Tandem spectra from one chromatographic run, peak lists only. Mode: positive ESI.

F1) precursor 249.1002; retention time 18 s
x = 72.081; h = 2 | x = 86.073; h = 3 | x = 90.056; h = 3 | x = 110.073; h = 2 | x = 112.039; h = 2 | x = 114.067; h = 100 | x = 115.071; h = 2 | x = 118.087; h = 33 | x = 126.022; h = 4 | x = 132.053; h = 3 | x = 132.077; h = 7 | x = 133.041; h = 3 | x = 133.079; h = 2 | x = 134.081; h = 3 | x = 135.006; h = 9 | x = 136.048; h = 14 | x = 138.056; h = 4 | x = 140.068; h = 4 | x = 178.059; h = 12 | x = 185.074; h = 2 | x = 203.095; h = 3 | x = 232.072; h = 4 | x = 247.116; h = 2 | x = 247.152; h = 2

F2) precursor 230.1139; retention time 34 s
x = 85.030; h = 32 | x = 110.069; h = 8 | x = 113.057; h = 4 | x = 114.066; h = 100 | x = 115.070; h = 5 | x = 118.084; h = 5 | x = 126.055; h = 6 | x = 142.085; h = 17 | x = 144.101; h = 5 | x = 184.042; h = 11

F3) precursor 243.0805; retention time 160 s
x = 94.065; h = 5 | x = 97.011; h = 6 | x = 114.035; h = 8 | x = 114.056; h = 23 | x = 140.053; h = 100 | x = 140.069; h = 65 | x = 141.057; h = 8 | x = 141.079; h = 5 | x = 243.081; h = 34

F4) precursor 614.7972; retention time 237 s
x = 86.096; h = 16 | x = 147.112; h = 9 | x = 169.097; h = 10 | x = 203.070; h = 5 | x = 229.116; h = 8 | x = 240.136; h = 5 | x = 258.144; h = 20 | x = 259.144; h = 5 | x = 266.149; h = 10 | x = 269.161; h = 7 | x = 275.174; h = 17 | x = 284.161; h = 13 | x = 294.145; h = 10 | x = 297.157; h = 20 | x = 298.155; h = 6 | x = 311.175; h = 6 | x = 312.158; h = 14 | x = 315.160; h = 7 | x = 344.144; h = 10 | x = 346.207; h = 17 | x = 362.102; h = 9 | x = 381.181; h = 5 | x = 426.231; h = 5 | x = 427.184; h = 17 | x = 428.186; h = 4 | x = 443.263; h = 100 | x = 444.266; h = 15 | x = 524.210; h = 7 | x = 542.212; h = 40 | x = 543.211; h = 5 | x = 556.344; h = 8

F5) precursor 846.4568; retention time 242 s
x = 157.133; h = 16 | x = 185.128; h = 21 | x = 230.078; h = 20 | x = 284.162; h = 4 | x = 299.172; h = 13 | x = 315.166; h = 5 | x = 320.183; h = 9 | x = 330.162; h = 5 | x = 343.160; h = 22 | x = 344.160; h = 6 | x = 397.174; h = 9 | x = 414.199; h = 100 | x = 415.200; h = 25 | x = 416.197; h = 5 | x = 426.198; h = 5 | x = 433.265; h = 4 | x = 444.210; h = 6 | x = 482.267; h = 10 | x = 497.229; h = 6 | x = 499.287; h = 31 | x = 500.297; h = 11 | x = 510.256; h = 5 | x = 515.248; h = 7 | x = 527.282; h = 42 | x = 528.280; h = 12 | x = 529.296; h = 4 | x = 610.324; h = 8 | x = 611.308; h = 10 | x = 628.332; h = 25 | x = 629.330; h = 8 | x = 662.329; h = 5 | x = 697.352; h = 7 | x = 698.357; h = 7 | x = 715.362; h = 8 | x = 716.367; h = 6 | x = 846.457; h = 44

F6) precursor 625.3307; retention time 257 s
x = 393.972; h = 2 | x = 413.976; h = 2 | x = 455.986; h = 2 | x = 475.993; h = 2 | x = 477.989; h = 4 | x = 540.006; h = 12 | x = 558.017; h = 4 | x = 622.028; h = 100 | x = 623.031; h = 27

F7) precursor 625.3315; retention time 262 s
x = 393.971; h = 2 | x = 413.978; h = 2 | x = 415.974; h = 2 | x = 455.990; h = 2 | x = 475.992; h = 3 | x = 477.990; h = 5 | x = 540.006; h = 11 | x = 541.008; h = 2 | x = 558.017; h = 4 | x = 622.029; h = 100 | x = 623.031; h = 25

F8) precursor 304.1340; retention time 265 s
x = 148.080; h = 11 | x = 176.107; h = 11 | x = 177.114; h = 6 | x = 232.113; h = 60 | x = 233.115; h = 13 | x = 258.130; h = 11 | x = 260.202; h = 16 | x = 286.175; h = 5 | x = 288.196; h = 100 | x = 289.199; h = 10 | x = 304.134; h = 93

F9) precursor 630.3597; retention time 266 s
x = 86.098; h = 6 | x = 116.068; h = 2 | x = 132.106; h = 3 | x = 144.066; h = 3 | x = 173.130; h = 4 | x = 201.123; h = 3 | x = 217.131; h = 2 | x = 235.106; h = 2 | x = 245.131; h = 3 | x = 245.184; h = 2 | x = 279.163; h = 2 | x = 293.163; h = 3 | x = 299.169; h = 3 | x = 314.159; h = 2 | x = 320.183; h = 8 | x = 320.678; h = 3 | x = 328.699; h = 3 | x = 332.162; h = 3 | x = 334.181; h = 6 | x = 334.683; h = 2 | x = 382.706; h = 3 | x = 429.228; h = 2 | x = 450.757; h = 5 | x = 494.294; h = 5 | x = 508.768; h = 2 | x = 517.267; h = 2 | x = 550.810; h = 5 | x = 564.808; h = 2 | x = 568.281; h = 4 | x = 573.818; h = 11 | x = 574.325; h = 8 | x = 574.811; h = 3 | x = 599.846; h = 2 | x = 608.347; h = 2 | x = 621.354; h = 3 | x = 630.359; h = 100

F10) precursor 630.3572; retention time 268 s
x = 86.097; h = 7 | x = 173.127; h = 8 | x = 257.114; h = 6 | x = 279.172; h = 5 | x = 320.181; h = 8 | x = 320.687; h = 5 | x = 494.311; h = 10 | x = 550.811; h = 6 | x = 573.814; h = 5 | x = 574.318; h = 6 | x = 630.359; h = 100

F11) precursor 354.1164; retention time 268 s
x = 244.111; h = 32 | x = 245.123; h = 36 | x = 246.125; h = 10 | x = 272.145; h = 15 | x = 273.147; h = 5 | x = 354.116; h = 100

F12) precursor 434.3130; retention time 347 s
x = 136.063; h = 100 | x = 137.044; h = 31 | x = 137.067; h = 5 | x = 207.018; h = 5 | x = 415.271; h = 9

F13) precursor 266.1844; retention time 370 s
x = 136.082; h = 4 | x = 137.093; h = 14 | x = 146.072; h = 5 | x = 150.105; h = 6 | x = 220.181; h = 100 | x = 221.184; h = 14 | x = 244.175; h = 7 | x = 266.188; h = 6

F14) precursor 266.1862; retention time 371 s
x = 110.072; h = 8 | x = 131.001; h = 6 | x = 135.080; h = 5 | x = 137.092; h = 8 | x = 146.071; h = 6 | x = 150.104; h = 12 | x = 166.085; h = 7 | x = 168.082; h = 6 | x = 220.180; h = 100 | x = 221.184; h = 14 | x = 244.177; h = 26 | x = 266.189; h = 7

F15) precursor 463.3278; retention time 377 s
x = 83.052; h = 4 | x = 107.085; h = 15 | x = 110.072; h = 11 | x = 119.086; h = 100 | x = 120.089; h = 17 | x = 121.090; h = 4 | x = 129.057; h = 4 | x = 134.069; h = 4 | x = 135.080; h = 78 | x = 136.084; h = 18 | x = 147.065; h = 6 | x = 156.075; h = 13 | x = 184.070; h = 5 | x = 281.137; h = 5 | x = 415.214; h = 4

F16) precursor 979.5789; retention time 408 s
x = 104.107; h = 22 | x = 173.023; h = 6 | x = 184.073; h = 5 | x = 216.061; h = 11 | x = 287.237; h = 8 | x = 306.278; h = 6 | x = 330.280; h = 5 | x = 337.277; h = 72 | x = 338.276; h = 11 | x = 361.275; h = 72 | x = 362.279; h = 19 | x = 460.289; h = 12 | x = 478.222; h = 4 | x = 478.293; h = 79 | x = 479.295; h = 21 | x = 483.243; h = 6 | x = 484.284; h = 23 | x = 485.283; h = 5 | x = 502.294; h = 100 | x = 503.295; h = 31 | x = 520.343; h = 26 | x = 521.345; h = 7 | x = 542.320; h = 27 | x = 543.324; h = 11 | x = 544.327; h = 7 | x = 566.318; h = 4

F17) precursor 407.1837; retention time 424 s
x = 316.278; h = 5 | x = 317.284; h = 3 | x = 332.273; h = 10 | x = 344.266; h = 6 | x = 362.233; h = 6 | x = 362.282; h = 100 | x = 363.284; h = 23 | x = 390.275; h = 5 | x = 407.183; h = 23

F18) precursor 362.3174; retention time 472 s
x = 126.066; h = 12 | x = 139.075; h = 14 | x = 292.298; h = 5 | x = 293.304; h = 3 | x = 334.318; h = 3 | x = 362.318; h = 100

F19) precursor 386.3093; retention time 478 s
x = 105.037; h = 21 | x = 122.064; h = 7 | x = 322.310; h = 100 | x = 323.316; h = 21 | x = 324.316; h = 3

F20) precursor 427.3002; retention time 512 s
x = 69.071; h = 2 | x = 80.051; h = 2 | x = 81.070; h = 5 | x = 82.067; h = 3 | x = 83.086; h = 2 | x = 87.026; h = 3 | x = 93.068; h = 3 | x = 95.086; h = 7 | x = 97.010; h = 4 | x = 101.042; h = 3 | x = 107.085; h = 4 | x = 109.102; h = 3 | x = 116.015; h = 10 | x = 116.055; h = 7 | x = 130.051; h = 2 | x = 135.117; h = 3 | x = 144.014; h = 5 | x = 153.075; h = 3 | x = 266.286; h = 30 | x = 267.290; h = 6 | x = 278.285; h = 7 | x = 281.228; h = 4 | x = 290.285; h = 7 | x = 307.247; h = 7 | x = 308.245; h = 2 | x = 324.161; h = 2 | x = 324.280; h = 100 | x = 325.283; h = 27 | x = 326.280; h = 6 | x = 410.274; h = 3 | x = 424.339; h = 4 | x = 427.300; h = 50

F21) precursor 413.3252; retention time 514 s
x = 337.207; h = 16 | x = 338.205; h = 3 | x = 355.206; h = 3 | x = 413.326; h = 100

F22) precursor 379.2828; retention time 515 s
x = 149.014; h = 4 | x = 332.259; h = 11 | x = 339.222; h = 5 | x = 360.256; h = 4 | x = 379.283; h = 100

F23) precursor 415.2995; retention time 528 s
x = 86.991; h = 3 | x = 88.022; h = 4 | x = 95.086; h = 4 | x = 97.101; h = 5 | x = 101.042; h = 4 | x = 116.015; h = 6 | x = 116.053; h = 8 | x = 130.049; h = 5 | x = 144.013; h = 5 | x = 162.019; h = 4 | x = 252.270; h = 3 | x = 253.268; h = 3 | x = 254.285; h = 36 | x = 255.289; h = 3 | x = 266.287; h = 8 | x = 269.232; h = 4 | x = 278.281; h = 7 | x = 295.246; h = 4 | x = 312.276; h = 100 | x = 313.277; h = 21 | x = 314.274; h = 6 | x = 398.269; h = 7 | x = 415.297; h = 23

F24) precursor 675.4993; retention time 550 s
x = 184.074; h = 10 | x = 423.348; h = 6 | x = 673.447; h = 4 | x = 675.503; h = 100

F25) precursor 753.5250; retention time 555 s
x = 184.072; h = 10 | x = 327.226; h = 10 | x = 399.248; h = 100 | x = 400.251; h = 15 | x = 401.253; h = 4

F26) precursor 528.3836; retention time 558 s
x = 380.330; h = 13 | x = 381.338; h = 3 | x = 528.383; h = 100

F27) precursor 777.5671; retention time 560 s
x = 184.074; h = 50 | x = 185.074; h = 4 | x = 777.568; h = 100

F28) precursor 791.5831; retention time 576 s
x = 184.075; h = 100 | x = 185.079; h = 7 | x = 605.549; h = 2 | x = 788.617; h = 13 | x = 789.628; h = 5 | x = 791.583; h = 65

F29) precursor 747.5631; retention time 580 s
x = 177.091; h = 4 | x = 184.075; h = 4 | x = 401.263; h = 3 | x = 501.198; h = 2 | x = 603.540; h = 5 | x = 747.556; h = 100

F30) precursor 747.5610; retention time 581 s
x = 184.070; h = 7 | x = 308.297; h = 3 | x = 577.408; h = 5 | x = 603.529; h = 4 | x = 605.565; h = 3 | x = 747.558; h = 100

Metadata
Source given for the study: food metagenome
Acquired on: maXis
Preparation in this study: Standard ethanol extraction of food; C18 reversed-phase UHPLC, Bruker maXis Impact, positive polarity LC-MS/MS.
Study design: Untargeted metabolomics of a plate of diverse complex foods from the Global FoodOmics project, extracted with ethanol. The runs cover many different foods with no controlled comparison, plus solvent blanks and a standard mix.
Method: C18 RP-UHPLC, maXis Impact, positive LC-MS/MS
Material: Mexican_style_pork_stew_no_potatoes_tomato_based_sauce_mixture_cerdo_guisado_sin_papas
Extract: ethanol
Study: GFOP - Food - Plate13 complex
